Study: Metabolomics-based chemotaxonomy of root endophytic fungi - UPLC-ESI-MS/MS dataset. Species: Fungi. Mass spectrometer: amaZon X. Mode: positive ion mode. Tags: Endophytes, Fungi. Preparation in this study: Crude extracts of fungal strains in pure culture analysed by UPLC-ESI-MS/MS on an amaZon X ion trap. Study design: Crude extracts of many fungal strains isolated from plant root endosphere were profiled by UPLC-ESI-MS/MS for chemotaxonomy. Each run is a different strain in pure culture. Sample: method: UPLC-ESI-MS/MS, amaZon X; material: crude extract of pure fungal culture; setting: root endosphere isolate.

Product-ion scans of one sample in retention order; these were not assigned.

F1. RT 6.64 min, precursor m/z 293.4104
Peak m/z	137.1652	153.0394	155.0461	175.0964	187.1208	193.0644	197.0965	201.0829	207.0565	208.0806	243.1329	257.1184	273.1900	275.1003
RelativeIntensity	0.276	0.179	0.335	0.217	0.182	0.959	0.206	0.188	0.161	0.436	0.252	0.191	0.159	1.000

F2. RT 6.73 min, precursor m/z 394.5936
Peak m/z	175.1298	231.1557	232.2831	279.0140	332.0561	358.2426	363.1707	366.2557	375.2243	376.1031	377.1125	380.3188	381.2921	384.4333
RelativeIntensity	0.274	1.000	0.164	0.137	0.163	0.180	0.151	0.251	0.524	0.497	0.258	0.152	0.305	0.144

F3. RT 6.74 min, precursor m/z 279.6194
Peak m/z	125.0614	155.0396	168.9907	177.1306	187.1365	201.0393	205.1057	207.0653	215.0813	219.0813	223.1131	233.0710	243.0521	261.1199
RelativeIntensity	0.139	0.611	0.250	0.197	0.146	0.136	0.328	0.605	0.225	0.211	0.168	0.138	0.271	1.000

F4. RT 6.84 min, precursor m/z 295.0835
Peak m/z	109.1384	137.0895	147.0867	155.0563	161.1243	165.0402	175.0725	189.1104	193.0940	203.1171	207.0926	208.1011	221.1524	277.1422
RelativeIntensity	0.321	0.260	0.127	0.346	0.155	0.188	0.389	0.341	0.315	0.172	0.132	0.413	0.126	1.000

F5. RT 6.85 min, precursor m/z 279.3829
Peak m/z	153.0120	155.1426	179.2042	187.0562	195.1467	197.1786	208.0217	209.1158	215.0618	219.0064	233.1747	243.1309	261.0620	261.9282
RelativeIntensity	0.158	0.306	0.163	0.203	0.260	0.146	0.253	0.147	0.251	0.538	0.425	0.478	1.000	0.171

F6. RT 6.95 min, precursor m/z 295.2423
Peak m/z	109.1493	125.1108	137.0428	147.1188	153.0364	155.0597	167.0730	175.0546	179.0787	189.1123	193.0530	207.0782	263.0855	277.1178
RelativeIntensity	0.447	0.156	0.348	0.097	0.155	0.565	0.071	0.172	0.081	0.100	1.000	0.205	0.168	0.195

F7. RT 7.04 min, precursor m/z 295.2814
Peak m/z	125.1061	137.1433	151.0685	153.0588	155.0857	183.0550	184.0820	193.0586	205.0803	207.1004	209.0864	261.1068	263.1386	277.1705
RelativeIntensity	0.124	0.288	0.145	0.125	0.338	1.000	0.108	0.330	0.205	0.129	0.708	0.508	0.103	0.093

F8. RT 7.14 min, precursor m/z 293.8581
Peak m/z	107.1294	109.1342	121.1006	137.1724	149.0748	151.0481	155.0612	159.1144	163.1300	177.1069	183.0530	205.0960	209.0884	261.2231
RelativeIntensity	0.109	0.156	0.116	0.268	0.125	0.111	0.164	0.139	0.117	0.104	1.000	0.215	0.523	0.199

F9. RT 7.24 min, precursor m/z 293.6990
Peak m/z	107.1177	125.0294	137.1077	151.0803	153.0894	155.0438	183.0515	189.1281	193.0544	205.1217	209.0748	210.1325	217.1299	261.0829
RelativeIntensity	0.118	0.133	0.215	0.182	0.141	0.145	0.648	0.135	0.182	0.156	1.000	0.215	0.747	0.204

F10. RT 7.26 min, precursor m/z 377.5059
Peak m/z	120.9908	279.1631	282.0530	295.0202	307.1809	313.0454	314.1418	315.0154	319.1147	320.0247	333.1903	358.1492	359.1884	360.2116
RelativeIntensity	0.160	0.717	0.159	0.191	0.239	0.323	0.250	0.241	0.180	0.287	0.230	0.438	1.000	0.490

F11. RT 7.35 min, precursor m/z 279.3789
Peak m/z	135.0683	149.0867	155.0268	163.1713	179.1106	195.0517	221.1067	223.1232	231.1239	235.1134	243.0652	259.1816	260.0384	261.1451
RelativeIntensity	0.512	0.201	0.247	0.197	0.193	1.000	0.247	0.211	0.145	0.241	0.166	0.370	0.144	0.834

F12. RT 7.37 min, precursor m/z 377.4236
Peak m/z	249.0764	279.1497	315.1613	329.1591	330.2064	333.2442	334.0842	347.0934	347.2670	357.1649	358.1465	358.3247	359.1713	360.1711
RelativeIntensity	0.051	0.069	0.109	0.146	0.063	0.313	0.081	0.071	0.052	0.148	0.054	0.072	1.000	0.172

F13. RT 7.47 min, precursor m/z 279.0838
Peak m/z	107.1466	135.0218	168.8980	179.0817	207.0849	208.0459	224.0218	231.1219	241.0924	243.0591	251.1234	259.1537	260.1347	261.0880
RelativeIntensity	0.117	0.156	0.220	0.128	1.000	0.230	0.110	0.164	0.121	0.133	0.126	0.159	0.129	0.225

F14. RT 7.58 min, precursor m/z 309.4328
Peak m/z	109.0513	137.0471	151.1055	155.0901	179.0639	193.0605	194.0405	197.1134	235.1122	236.1003	291.1272
RelativeIntensity	0.043	0.105	0.080	0.107	0.273	0.562	0.080	0.168	1.000	0.193	0.098

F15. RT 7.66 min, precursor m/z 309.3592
Peak m/z	109.1120	150.1026	168.0448	179.0258	193.0490	197.1197	206.1187	224.0710	234.0990	235.1247	252.1593	289.1436	290.1094	291.1675
RelativeIntensity	0.165	0.106	0.152	0.150	0.373	0.233	0.209	0.385	0.224	1.000	0.313	0.174	0.415	0.479

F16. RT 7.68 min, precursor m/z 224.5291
Peak m/z	121.0840	153.1085	154.0534	176.9973	179.0892	180.8340	194.0826	200.9972	204.1401	205.9574
RelativeIntensity	0.339	0.123	0.518	1.000	0.371	0.244	0.099	0.756	0.528	0.167

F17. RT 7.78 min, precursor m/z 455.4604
Peak m/z	257.1325	265.1073	281.1482	282.1614	283.1682	284.1382	401.2332	419.2278	420.2713	437.2268	438.2662	439.2347
RelativeIntensity	0.058	0.084	0.057	0.076	0.398	0.073	0.046	0.267	0.056	1.000	0.306	0.072

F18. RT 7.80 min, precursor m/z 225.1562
Peak m/z	177.0232	201.3078	207.0736	222.3448
RelativeIntensity	0.961	1.000	0.803	0.733

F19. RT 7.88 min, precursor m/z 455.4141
Peak m/z	199.1110	281.1106	282.1136	283.1357	300.1456	301.1371	401.2626	402.2011	410.2885	419.2050	436.2654	437.2274	438.2276	439.2097
RelativeIntensity	0.077	0.166	0.061	0.207	0.256	0.090	0.069	0.056	0.056	0.417	0.243	1.000	0.211	0.071

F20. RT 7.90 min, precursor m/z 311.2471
Peak m/z	153.0249	169.0846	173.0924	183.0759	184.0786	185.0895	191.0565	209.0318	223.1171	233.0920	237.0983	251.0964	261.1484	293.1580
RelativeIntensity	0.150	0.082	0.080	0.495	1.000	0.144	0.429	0.111	0.075	0.092	0.093	0.255	0.062	0.485

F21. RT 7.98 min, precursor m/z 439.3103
Peak m/z	155.0826	265.1235	267.1677	268.1377	283.1465	284.1546	285.1574	286.1556	293.1390	403.2331	419.2551	420.2224	421.2504	422.2562
RelativeIntensity	0.085	0.147	0.485	0.081	0.269	0.261	1.000	0.098	0.062	0.093	0.055	0.062	0.312	0.092

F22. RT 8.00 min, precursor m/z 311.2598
Peak m/z	153.0315	183.1219	184.0637	185.0343	191.2021	223.1261	235.0822	249.1862	274.1156	275.1382	291.2120	292.2764	293.1098	294.0622
RelativeIntensity	0.060	0.073	0.181	0.055	0.069	0.073	0.097	0.072	0.055	0.054	0.132	0.054	1.000	0.079

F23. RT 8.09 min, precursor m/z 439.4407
Peak m/z	241.1202	265.1689	267.1461	268.1741	283.1475	284.1701	285.1616	286.1516	293.2017	345.2190	385.1898	403.2399	421.2695	422.2508
RelativeIntensity	0.080	0.277	1.000	0.151	0.285	0.451	0.780	0.143	0.122	0.080	0.094	0.249	0.517	0.185

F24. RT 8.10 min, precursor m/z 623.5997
Peak m/z	203.0154	289.0975	399.2274	417.1160	443.2090	444.2430	461.2419	503.1579	504.1153	505.2231	521.9777	535.0956	580.9619	589.0837
RelativeIntensity	0.908	0.087	0.156	0.094	1.000	0.313	0.187	0.699	0.196	0.222	0.106	0.104	0.089	0.093

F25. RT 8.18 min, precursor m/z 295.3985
Peak m/z	105.1072	109.1123	133.1296	147.1090	151.0341	161.0903	167.0456	175.0737	181.0789	189.0780	217.0363	224.0422	225.0714	277.1708
RelativeIntensity	0.101	0.100	0.191	0.146	0.111	0.126	0.118	0.201	1.000	0.297	0.094	0.138	0.095	0.896

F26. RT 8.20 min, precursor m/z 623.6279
Peak m/z	203.0411	443.2126	444.2407	461.1651	503.2003	504.2415	505.1919	579.1401	581.1895	589.1548	604.1688	605.1026	606.2303	607.1844
RelativeIntensity	0.951	1.000	0.245	0.194	0.805	0.230	0.231	0.206	0.421	0.190	0.287	0.443	0.287	0.246

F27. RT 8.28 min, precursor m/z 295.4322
Peak m/z	109.1339	119.1138	123.1067	135.0964	141.0438	161.1759	167.0904	169.1062	181.1024	189.1053	197.1648	207.1152	275.2327	277.1843
RelativeIntensity	0.311	0.185	0.192	0.162	0.260	0.185	0.253	0.822	0.733	0.286	0.154	0.246	0.257	1.000

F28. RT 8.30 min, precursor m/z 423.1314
Peak m/z	247.0739	249.1973	265.1371	266.1013	267.1638	269.0914	307.1318	309.0788	375.2322	377.1577	385.1954	403.2214	404.2484	405.2322
RelativeIntensity	0.118	0.106	0.285	0.100	0.341	0.195	0.113	0.119	0.109	0.107	0.111	1.000	0.258	0.497

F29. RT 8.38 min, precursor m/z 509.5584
Peak m/z	203.0212	329.2260	330.1943	347.2435	348.2477
RelativeIntensity	0.421	1.000	0.152	0.888	0.180

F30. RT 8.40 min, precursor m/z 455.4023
Peak m/z	263.1203	264.1140	265.1733	279.1142	281.1057	283.1160	401.2332	409.2344	419.2044	420.2142	435.1879	436.2517	437.2545	438.2449
RelativeIntensity	0.182	0.095	0.179	0.078	0.110	0.164	0.185	0.072	0.751	0.185	0.112	0.175	1.000	0.258

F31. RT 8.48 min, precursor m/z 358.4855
Peak m/z	140.1291	206.1183	220.1113	230.0879	253.1622	271.2267	284.1460	298.1653	302.1399	316.1237	330.2311	331.1971	340.1976	341.1777
RelativeIntensity	0.070	0.133	0.048	0.060	0.108	0.046	0.057	0.236	0.049	0.067	0.496	0.116	1.000	0.195

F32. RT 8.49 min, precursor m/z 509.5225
Peak m/z	203.0155	329.2036	330.2303	347.2311	348.1932	428.0697	433.1764	451.1711	464.1646	477.1068	490.0807	491.1209	492.1946	493.0985
RelativeIntensity	0.355	1.000	0.197	0.951	0.250	0.141	0.218	0.196	0.142	0.127	0.127	0.191	0.247	0.287

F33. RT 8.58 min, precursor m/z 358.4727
Peak m/z	194.0132	206.0714	208.1256	220.0845	253.1888	270.1773	284.1246	285.1599	298.1782	316.1235	322.1677	330.2148	340.1815	341.2191
RelativeIntensity	0.050	0.118	0.048	0.047	0.065	0.054	0.047	0.058	0.190	0.065	0.044	0.364	1.000	0.159

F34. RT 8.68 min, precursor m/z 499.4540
Peak m/z	267.1381	268.1489	284.1384	285.1541	327.1729	343.1399	344.1789	345.1506	439.2390	481.2761
RelativeIntensity	0.284	0.062	0.142	0.225	0.376	0.085	1.000	0.341	0.119	0.150

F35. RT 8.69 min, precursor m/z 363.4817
Peak m/z	172.8353	193.1466	263.1056	278.9904	301.2405	303.9594	317.1039	319.1453	322.9912	333.1866	335.1787	343.0939	344.2383	345.2193
RelativeIntensity	0.117	0.087	0.703	0.090	0.119	0.116	0.139	0.175	0.099	0.669	0.098	0.099	0.140	1.000

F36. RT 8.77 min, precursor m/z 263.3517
Peak m/z	109.1009	137.0603	155.0617	165.0895	167.0353	175.0732	193.0693	194.0504
RelativeIntensity	0.154	0.202	0.293	0.058	0.042	0.054	1.000	0.106

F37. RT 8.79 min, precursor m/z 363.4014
Peak m/z	151.9906	195.0271	213.9282	256.8971	263.1778	313.1468	327.9616	331.3597	333.2407	344.1774	345.1076	346.2332	347.1566	354.2112
RelativeIntensity	0.084	0.058	0.084	0.070	1.000	0.067	0.059	0.068	0.069	0.085	0.182	0.116	0.081	0.109

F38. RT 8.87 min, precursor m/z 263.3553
Peak m/z	109.0674	137.0473	155.0355	165.0589	175.0204	193.0396	193.9928	207.1586	261.1241
RelativeIntensity	0.096	0.185	0.274	0.046	0.101	1.000	0.070	0.043	0.057

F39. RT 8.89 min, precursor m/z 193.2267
Peak m/z	137.0541	147.0337
RelativeIntensity	1.000	0.960

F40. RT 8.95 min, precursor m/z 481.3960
Peak m/z	238.1197	267.1392	268.1497	285.1907	325.0951	326.1675	327.1809	328.1821	402.2523	403.2845	421.2350	422.2186	463.2438	464.2899
RelativeIntensity	0.107	0.749	0.150	0.133	0.117	0.257	0.626	0.139	0.120	0.327	1.000	0.196	0.257	0.110

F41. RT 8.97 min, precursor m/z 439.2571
Peak m/z	265.1529	267.1595	281.1472	283.1276	284.1741	285.1527	293.1082	385.1849	403.2429	404.2280	419.2498	420.3221	421.2148	422.2574
RelativeIntensity	0.251	0.200	0.144	0.291	0.191	0.492	0.118	0.144	0.680	0.181	0.428	0.149	1.000	0.236

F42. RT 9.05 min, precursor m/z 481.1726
Peak m/z	265.1508	267.1693	307.1893	325.1883	327.1847	401.2160	403.2332	419.2375	420.2614	421.2478	437.2147	461.2285	462.2523	463.2216
RelativeIntensity	0.273	0.245	0.156	0.199	0.181	0.326	0.213	0.441	0.177	0.480	0.160	1.000	0.270	0.223

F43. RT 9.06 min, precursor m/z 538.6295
Peak m/z	364.1756	381.1565	441.2151	442.1967	459.2290	460.2076	475.2592	477.2725	517.1876	518.2916	519.2068	520.2053	521.2197
RelativeIntensity	0.062	0.197	0.162	0.042	0.252	0.054	0.075	0.096	0.090	0.040	1.000	0.330	0.177

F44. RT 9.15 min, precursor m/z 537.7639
Peak m/z	381.1700	383.1006	441.2279	442.2762	459.2080	460.2011	461.2343	477.2105	478.1621	517.1693	518.2164	519.1797	520.2168	521.2155
RelativeIntensity	0.207	0.051	0.301	0.083	0.441	0.115	0.056	0.508	0.181	0.054	0.051	1.000	0.371	0.254

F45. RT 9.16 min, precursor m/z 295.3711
Peak m/z	123.1504	137.1057	151.1144	155.0993	165.0805	167.0592	175.0939	179.1065	181.0676	183.0749	193.0557	207.1097	263.1508	277.1342
RelativeIntensity	0.259	0.831	0.735	0.346	1.000	0.698	0.359	0.275	0.493	0.451	0.822	0.588	0.383	0.323

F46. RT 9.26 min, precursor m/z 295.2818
Peak m/z	137.0830	139.1089	151.0101	155.1320	165.0491	167.1186	183.0636	193.0929	207.0396	235.1027	263.1013	264.2429	275.1489	277.1930
RelativeIntensity	0.316	0.220	0.637	0.259	0.584	0.424	0.288	0.394	0.185	0.266	0.434	0.177	0.173	1.000

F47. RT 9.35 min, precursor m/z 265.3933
Peak m/z	121.1047	125.1139	135.0288	137.1062	139.1003	145.1275	153.1417	159.0005	167.0741	173.1245	176.9732	191.0866	194.0712	195.0492
RelativeIntensity	0.218	0.178	0.401	0.136	0.190	0.175	0.291	0.138	0.495	0.169	0.217	0.270	1.000	0.250

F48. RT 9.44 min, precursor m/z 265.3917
Peak m/z	107.0254	121.1442	135.0917	149.0886	153.0400	155.1371	159.0835	163.1169	167.0450	177.0623	191.0855	194.0391	195.0792	247.1156
RelativeIntensity	0.211	0.312	0.504	0.474	0.317	0.211	0.233	0.278	1.000	0.386	0.304	0.817	0.417	0.227

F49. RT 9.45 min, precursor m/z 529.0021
Peak m/z	265.1667	266.0996	315.0667	405.2721	451.1485	469.1436	470.1806	483.2356	492.1919	493.2711	509.2586	510.2640	511.2998	512.4070
RelativeIntensity	1.000	0.214	0.088	0.047	0.091	0.216	0.093	0.052	0.055	0.074	0.051	0.096	0.142	0.154

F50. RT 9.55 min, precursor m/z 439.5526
Peak m/z	241.1310	265.1257	267.1697	268.1305	283.1156	284.1772	285.1680	286.1614	293.2068	385.1962	403.2869	404.1965	421.2299	422.2668
RelativeIntensity	0.098	0.245	1.000	0.172	0.290	0.485	0.817	0.129	0.158	0.120	0.288	0.108	0.596	0.172

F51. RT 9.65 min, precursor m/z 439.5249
Peak m/z	213.0862	249.1767	265.1604	267.1715	268.2126	283.1564	284.1770	285.1545	293.2567	403.2141	404.1718	420.2666	421.2236	422.2538
RelativeIntensity	0.095	0.107	0.188	0.807	0.157	0.294	0.373	0.453	0.098	0.276	0.121	0.160	1.000	0.432

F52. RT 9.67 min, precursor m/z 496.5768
Peak m/z	236.1156	245.1333	263.1323	264.1219	265.1824	401.2626	419.2672	420.2848	437.2617	438.3026	478.3280	479.3181
RelativeIntensity	0.086	0.051	0.164	0.054	0.185	0.123	0.750	0.059	0.489	0.054	1.000	0.380

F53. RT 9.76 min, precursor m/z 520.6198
Peak m/z	184.0957	502.2992	503.3044	504.2732
RelativeIntensity	0.238	1.000	0.308	0.054

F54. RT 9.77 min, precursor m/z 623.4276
Peak m/z	202.9807	349.1835	377.2702	423.1909	457.3319	495.1517	508.1962	523.0969	533.2244	541.7720	569.1373	576.1001	598.5349	604.1880
RelativeIntensity	0.488	0.496	0.545	1.000	0.616	0.498	0.671	0.994	0.982	0.482	0.587	0.934	0.700	0.874

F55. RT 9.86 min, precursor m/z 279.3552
Peak m/z	107.1174	109.0783	121.0894	135.1261	145.1224	148.9996	159.0395	167.0589	173.1351	177.0673	181.0896	191.0779	208.1049	209.0606
RelativeIntensity	0.153	0.110	0.243	0.275	0.172	0.184	0.111	0.130	0.198	0.455	0.231	0.201	1.000	0.254

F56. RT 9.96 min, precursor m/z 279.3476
Peak m/z	121.0978	131.1489	135.0965	145.1084	149.1111	163.0793	167.0907	173.1307	177.1024	181.0460	191.0702	207.1022	208.0905	209.0542
RelativeIntensity	0.239	0.166	0.216	0.149	0.183	0.119	0.124	0.140	0.275	0.123	0.288	0.640	1.000	0.192

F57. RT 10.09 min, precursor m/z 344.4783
Peak m/z	102.0667	120.1617	163.0702	164.0506	181.0845	215.0217	240.2218	277.1495	296.9908	300.2141	306.8360	324.9615	325.1843	327.1961
RelativeIntensity	0.112	0.209	1.000	0.097	0.078	0.076	0.196	0.131	0.073	0.255	0.074	0.077	0.071	0.102

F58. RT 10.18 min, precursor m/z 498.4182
Peak m/z	236.1241	479.3234	480.3491	481.3461	482.3239
RelativeIntensity	0.079	0.100	1.000	0.310	0.050

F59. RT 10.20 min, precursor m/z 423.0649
Peak m/z	146.9660	223.1083	265.1422	267.1522	269.1509	284.0513	321.1259	323.1888	343.1118	363.1333	403.2748	404.2074	405.2227	406.2288
RelativeIntensity	0.272	0.260	0.318	0.316	0.761	0.313	0.766	0.235	0.378	0.272	0.978	0.417	1.000	0.248

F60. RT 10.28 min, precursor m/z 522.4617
Peak m/z	184.0629	434.2816	504.3278	505.3643	506.1995
RelativeIntensity	0.941	0.105	1.000	0.206	0.052

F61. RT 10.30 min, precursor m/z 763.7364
Peak m/z	483.2557	485.2309	560.0459	691.2186	718.3484	719.2365	743.3110	744.1592	744.4526	745.2239	745.4594	746.3426	747.3053	761.4857
RelativeIntensity	1.000	0.425	0.422	0.354	0.314	0.830	0.566	0.916	0.355	0.618	0.307	0.644	0.340	0.404

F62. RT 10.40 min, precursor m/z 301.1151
Peak m/z	111.0875	149.1468	170.8648	175.0229	182.1157	188.9590	227.1962	229.0843	245.0183	245.9588	255.0484	273.0846	281.0065	283.1494
RelativeIntensity	0.141	0.153	0.376	0.142	0.171	0.168	0.250	0.148	1.000	0.086	0.106	0.150	0.136	0.321

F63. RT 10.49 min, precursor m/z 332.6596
Peak m/z	189.1440	240.2402	241.2937	253.1642	271.1614
RelativeIntensity	0.042	1.000	0.176	0.065	0.168

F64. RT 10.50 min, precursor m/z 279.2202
Peak m/z	121.1233	131.1293	135.1325	149.0047	163.1636	167.0959	177.0342	179.1143	204.1969	205.0026	207.0852	208.0658	209.0817	261.1877
RelativeIntensity	0.090	0.048	0.067	1.000	0.076	0.046	0.118	0.055	0.083	0.972	0.058	0.236	0.053	0.076

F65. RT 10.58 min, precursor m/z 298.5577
Peak m/z	186.9580	215.3948	268.3657	278.2673	279.2718
RelativeIntensity	0.343	0.380	0.619	0.137	1.000

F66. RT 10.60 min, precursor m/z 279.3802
Peak m/z	121.1317	131.0546	139.1479	145.1227	149.0529	167.1258	169.0891	173.1906	177.0656	181.0808	191.0938	207.1035	208.0856	209.0990
RelativeIntensity	0.113	0.086	0.083	0.082	0.113	0.121	0.084	0.066	0.089	0.431	0.077	0.123	1.000	0.320

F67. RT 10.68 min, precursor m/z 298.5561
Peak m/z	123.0842	163.1395	207.1080	211.2092	223.1471	239.0841	242.1152	253.2721	278.3036	279.1967	281.0530
RelativeIntensity	0.223	0.312	0.091	0.418	0.393	0.112	0.219	0.148	0.199	1.000	0.390

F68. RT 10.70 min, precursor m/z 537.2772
Peak m/z	197.0900	229.0882	247.0532	265.1323	301.0620	415.2896	433.2795	477.2661	493.1809	494.2289	501.2280	517.3385	519.2598	520.2287
RelativeIntensity	0.577	0.228	0.308	0.406	0.566	0.392	0.408	0.199	1.000	0.315	0.193	0.284	0.583	0.310

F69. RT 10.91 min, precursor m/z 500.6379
Peak m/z	236.1550	291.2791	359.2097	419.2331	420.2189	421.2274	422.2337	482.3504	483.3575	484.4044	485.2736
RelativeIntensity	0.072	0.047	0.121	0.485	0.112	0.165	0.046	1.000	0.360	0.074	0.378

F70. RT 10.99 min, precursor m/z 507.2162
Peak m/z	155.0674	243.1648	259.1100	299.1730	349.1281	381.1779	382.2272	391.9928	408.3599	421.2280	429.2308	460.0311	461.9886	487.2188
RelativeIntensity	0.107	0.102	0.104	0.320	0.550	1.000	0.110	0.132	0.218	0.313	0.583	0.417	0.136	0.131

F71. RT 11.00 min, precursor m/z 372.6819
Peak m/z	262.0797	268.1428	301.2094	328.3528	335.2679	336.2868	339.1985	347.0587	353.2676	353.7349	354.2643
RelativeIntensity	0.042	0.047	0.051	0.149	0.096	0.042	0.070	0.052	1.000	0.071	0.174

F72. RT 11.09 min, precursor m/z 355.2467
Peak m/z	187.1374	243.0701	244.2245	245.1442	254.2718	261.1556	262.2077	297.1781	330.2406	333.2268	335.2399	336.2521	337.1318	339.1087
RelativeIntensity	0.122	0.425	0.177	0.197	0.114	1.000	0.159	0.109	0.108	0.244	0.754	0.157	0.349	0.129

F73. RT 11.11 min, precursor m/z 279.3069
Peak m/z	115.0583	121.1635	131.1046	135.1124	149.0620	163.1126	167.0237	169.0609	177.0673	191.0650	193.2094	205.0183	208.0875	209.1100
RelativeIntensity	0.118	0.217	0.129	0.167	0.286	0.144	0.119	0.114	0.172	0.197	0.119	0.115	1.000	0.205

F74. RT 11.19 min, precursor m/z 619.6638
Peak m/z	499.3470	500.3412	501.3147	539.3296
RelativeIntensity	1.000	0.285	0.045	0.170

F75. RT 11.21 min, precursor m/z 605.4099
Peak m/z	247.1353	257.9974	313.2096	327.2718	430.1781	479.9600	536.0537	539.2707	551.2731	561.0219	577.4281	586.2284	587.2192	589.2390
RelativeIntensity	0.347	0.279	0.309	0.250	0.282	0.397	0.258	0.259	0.259	0.258	0.385	0.535	1.000	0.348

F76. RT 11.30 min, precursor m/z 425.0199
Peak m/z	211.1306	268.1663	269.1812	281.1677	309.1290	365.1743	366.1709	407.2083
RelativeIntensity	0.095	0.207	0.193	0.103	0.052	1.000	0.234	0.055

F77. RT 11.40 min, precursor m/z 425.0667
Peak m/z	211.1428	268.1496	269.1618	281.1467	283.2090	324.1990	337.2372	363.2170	365.2174	366.1802	389.2506	405.3069	407.2695	408.2933
RelativeIntensity	0.097	0.142	0.183	0.087	0.082	0.120	0.107	0.070	1.000	0.134	0.092	0.172	0.412	0.109

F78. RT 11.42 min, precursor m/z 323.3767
Peak m/z	123.0655	159.2074	176.1467	179.0120	181.0350	189.0845	201.2373	222.8366	231.1471	302.0219	303.3416	304.3658	305.1413	305.9997
RelativeIntensity	0.400	0.221	0.373	0.207	0.796	0.239	0.541	0.316	0.216	0.266	0.493	0.221	1.000	0.495

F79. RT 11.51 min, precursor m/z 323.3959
Peak m/z	147.1160	162.8968	179.0887	229.9906	239.1961	247.2599	265.2491	301.1673	303.2842	304.1877	305.2524	306.1619	312.2129	319.0531
RelativeIntensity	0.513	0.441	0.626	0.532	0.822	0.512	0.562	0.473	1.000	0.495	0.678	0.587	0.574	0.505

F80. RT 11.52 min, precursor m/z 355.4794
Peak m/z	160.9911	169.0843	227.2094	246.9905	265.2371	272.2093	279.2406	283.0843	285.2275	306.2092	311.0228	327.1780	336.1522	337.2231
RelativeIntensity	0.398	0.314	0.267	0.312	0.446	0.256	0.392	0.600	0.621	0.280	0.250	0.288	0.326	1.000

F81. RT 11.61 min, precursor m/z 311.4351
Peak m/z	123.0172	175.1848	179.0772	202.1158	219.2092	220.2093	247.1191	249.1402	268.0866	268.9907	275.1477	277.1517	291.2831	309.1476
RelativeIntensity	0.402	0.438	0.539	0.327	0.471	0.500	0.304	0.873	0.398	0.559	0.453	1.000	0.669	0.436

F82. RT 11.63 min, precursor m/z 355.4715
Peak m/z	149.1488	163.1659	175.1613	189.0431	245.1490	247.2027	263.1966	265.3149	271.0405	272.0894	336.7151	337.2070	338.2717	344.9594
RelativeIntensity	0.087	0.098	0.152	0.182	0.685	0.089	0.905	0.122	0.279	0.138	0.081	1.000	0.182	0.094

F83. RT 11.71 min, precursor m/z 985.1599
Peak m/z	730.5588	786.5354	787.5161	843.5917	844.5685	870.6105	871.5271	899.6245	900.6145	940.6819	956.7196	957.6400	958.6514	966.6596
RelativeIntensity	0.081	0.122	0.047	0.241	0.126	0.059	0.048	0.138	0.056	0.055	1.000	0.447	0.149	0.059

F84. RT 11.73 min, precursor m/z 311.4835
Peak m/z	108.0802	139.1133	151.1818	167.1154	209.2392	225.2406	233.0842	234.2722	250.1150	257.1153	275.1664	277.8963	291.1285	293.1407
RelativeIntensity	0.459	0.173	0.226	0.255	0.149	0.154	0.314	0.135	0.175	0.163	0.318	0.156	0.251	1.000

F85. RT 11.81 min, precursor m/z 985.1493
Peak m/z	730.4551	786.5002	787.5406	843.6422	844.5856	845.5905	853.6957	870.6381	871.5573	899.6921	956.6758	957.6395	958.7039	966.6313
RelativeIntensity	0.065	0.096	0.050	0.231	0.161	0.045	0.043	0.064	0.084	0.151	1.000	0.462	0.171	0.050

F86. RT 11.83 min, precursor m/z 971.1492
Peak m/z	716.5043	717.4716	772.4608	773.5344	829.5860	830.6132	856.6151	857.5435	885.6059	926.6912	942.6605	943.6310	944.6295	952.6122
RelativeIntensity	0.065	0.042	0.089	0.066	0.247	0.105	0.068	0.055	0.122	0.051	1.000	0.499	0.172	0.052

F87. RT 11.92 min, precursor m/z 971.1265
Peak m/z	716.4777	772.4915	773.5143	829.6074	830.5536	839.5784	857.5774	885.6158	926.7167	942.6757	943.6154	944.6362	952.6465
RelativeIntensity	0.058	0.083	0.046	0.217	0.095	0.052	0.079	0.086	0.041	1.000	0.522	0.193	0.065

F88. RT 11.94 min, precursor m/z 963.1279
Peak m/z	340.2488	397.2352	453.3074	510.3078	566.3879	623.4075	624.3987	679.3975	708.4933	736.4653	737.4800	792.5715	849.6112	850.4968
RelativeIntensity	0.055	0.066	0.065	0.177	0.150	0.277	0.092	0.119	0.048	0.271	0.135	0.119	1.000	0.392

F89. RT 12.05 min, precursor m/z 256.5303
Peak m/z	102.1150	116.1330	126.0149	130.1480	144.1754	145.0540	158.1709	171.0786	186.1973	187.0496	201.1625	228.0884	233.7756	237.1396
RelativeIntensity	1.000	0.266	0.122	0.282	0.280	0.116	0.134	0.063	0.195	0.087	0.095	0.097	0.061	0.183

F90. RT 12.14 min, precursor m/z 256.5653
Peak m/z	135.1745	137.1120	149.1430	150.8062	153.0529	156.0088	157.0694	159.1568	161.0780	185.1198	187.1338	219.2553	237.1017	238.1640
RelativeIntensity	0.217	0.263	0.241	0.262	0.321	0.221	0.294	0.492	0.228	0.291	0.245	0.845	1.000	0.399

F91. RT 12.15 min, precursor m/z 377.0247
Peak m/z	142.0568	157.1187	159.1126	171.1428	185.1578	197.0977	209.1279	211.1347	223.1301	249.1210	250.2211	251.1518	253.1661	293.2007
RelativeIntensity	0.142	0.673	0.999	1.000	0.171	0.393	0.157	0.275	0.136	0.607	0.211	0.668	0.477	0.333
